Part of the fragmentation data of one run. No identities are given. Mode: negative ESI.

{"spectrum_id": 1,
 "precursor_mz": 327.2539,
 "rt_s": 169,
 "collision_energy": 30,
 "mz": [59.014, 62.749, 125.825, 309.247, 327.257],
 "i": [391, 172, 213, 197, 999]}

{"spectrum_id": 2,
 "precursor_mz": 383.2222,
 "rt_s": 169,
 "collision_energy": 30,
 "mz": [59.014, 82.051, 93.960, 118.117, 202.006, 339.232, 379.410, 383.224],
 "i": [480, 441, 480, 505, 398, 549, 435, 999]}

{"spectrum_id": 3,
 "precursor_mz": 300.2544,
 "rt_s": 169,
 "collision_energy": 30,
 "mz": [59.014, 217.072, 225.943, 248.796, 283.997, 285.138],
 "i": [309, 999, 128, 130, 122, 440]}

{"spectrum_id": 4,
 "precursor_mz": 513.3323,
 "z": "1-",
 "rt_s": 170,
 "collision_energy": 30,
 "mz": [59.014, 79.897, 102.921, 152.995, 288.293, 309.992, 393.219, 495.113, 513.336],
 "i": [156, 94, 96, 186, 999, 97, 110, 117, 500]}

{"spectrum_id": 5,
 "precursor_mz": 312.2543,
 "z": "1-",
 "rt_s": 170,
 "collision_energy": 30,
 "mz": [59.014, 70.030, 71.048, 199.953, 223.209],
 "i": [999, 623, 499, 553, 540]}

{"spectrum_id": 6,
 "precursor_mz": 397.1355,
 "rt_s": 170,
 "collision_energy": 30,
 "mz": [65.593, 83.736, 95.138, 163.459, 213.857, 225.007, 226.442],
 "i": [96, 83, 93, 97, 86, 999, 89]}

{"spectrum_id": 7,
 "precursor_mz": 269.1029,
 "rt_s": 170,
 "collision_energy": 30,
 "mz": [59.014],
 "i": [999]}

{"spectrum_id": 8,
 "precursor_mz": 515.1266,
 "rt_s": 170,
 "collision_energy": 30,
 "mz": [59.014, 137.039, 213.150, 225.008, 289.298, 293.072, 337.707, 512.086],
 "i": [375, 265, 197, 999, 242, 708, 181, 190]}

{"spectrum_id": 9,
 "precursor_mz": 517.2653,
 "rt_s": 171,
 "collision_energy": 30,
 "mz": [59.014, 61.988, 82.992, 99.046, 203.946, 215.092, 314.041],
 "i": [722, 999, 432, 334, 389, 543, 369]}

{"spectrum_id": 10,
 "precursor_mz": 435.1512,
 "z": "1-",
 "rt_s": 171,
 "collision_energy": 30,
 "mz": [59.014, 184.819, 351.058, 419.121, 435.152],
 "i": [44, 12, 20, 48, 999]}

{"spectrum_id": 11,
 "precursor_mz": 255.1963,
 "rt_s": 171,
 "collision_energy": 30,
 "mz": [57.035, 255.197],
 "i": [71, 999]}

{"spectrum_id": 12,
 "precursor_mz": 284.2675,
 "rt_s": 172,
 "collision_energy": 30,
 "mz": [59.014, 83.085, 284.267],
 "i": [165, 104, 999]}

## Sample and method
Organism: Caenorhabditis elegans
Mass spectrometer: Thermo Orbitrap ID-X Tribrid
Preparation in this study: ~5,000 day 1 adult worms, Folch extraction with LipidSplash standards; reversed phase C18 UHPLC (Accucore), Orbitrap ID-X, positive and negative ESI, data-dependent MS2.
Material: whole worms (day 1 adults)
Medium: NGM plates with OP50, 51 mM NaCl
Time: day 1 adult
Genotype: osm-8(dr170) mutant
Method: negative mode lipidomics, C18
Data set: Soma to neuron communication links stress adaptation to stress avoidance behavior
